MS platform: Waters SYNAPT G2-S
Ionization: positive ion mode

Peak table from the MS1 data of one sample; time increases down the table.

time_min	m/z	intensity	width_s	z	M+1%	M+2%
8.34	363.369	3.0e2	15	-	-	-
8.34	357.092	3.0e2	32	-	-	-
8.34	129.101	2.9e2	11	-	-	-
8.36	361.066	4.1e2	12	-	-	-
8.36	361.119	3.9e2	9	-	-	-
8.36	630.269	3.7e2	7	-	-	-
8.36	637.298	3.6e2	26	-	-	-
8.36	305.113	3.1e2	23	-	-	-
8.36	363.305	2.9e2	40	-	-	-
8.38	328.352	3.0e2	15	-	-	-
8.40	430.086	2.9e2	24	-	-	-
8.40	313.154	2.8e2	29	-	-	-
8.40	316.087	2.7e2	7	-	-	-
8.40	277.067	2.7e2	27	-	-	-
8.42	418.237	3.7e2	21	-	-	-
8.42	502.491	3.1e2	6	-	-	-
8.43	474.181	3.8e2	18	-	-	-
8.43	464.224	2.8e2	9	-	-	-
8.43	572.227	2.8e2	16	-	-	-
8.45	391.148	2.9e2	9	-	-	-
8.47	295.172	3.1e2	14	-	-	-
8.48	345.094	4.3e2	7	-	-	-
8.48	374.336	3.5e2	37	-	-	-
8.48	351.086	2.9e2	8	-	-	-
8.50	258.275	5.8e2	76	-	-	-
8.50	612.183	3.9e2	6	-	-	-
8.50	837.235	3.5e2	4	-	-	-
8.50	570.588	3.0e2	25	-	-	-
8.55	388.118	3.9e2	21	-	-	-
8.55	225.141	3.2e2	47	-	-	-
8.55	169.047	3.1e2	18	-	-	-
8.57	614.475	3.9e2	5	-	-	-
8.59	217.102	4.9e2	10	-	-	-
8.59	517.168	4.5e2	6	-	-	-
8.59	422.463	2.9e2	6	-	-	-
8.60	799.237	4.5e2	47	-	-	-
8.60	811.418	3.4e2	18	-	-	-
8.60	413.261	3.1e2	9	-	-	-
8.60	277.067	3.0e2	11	-	-	-
8.60	228.102	2.9e2	5	-	-	-
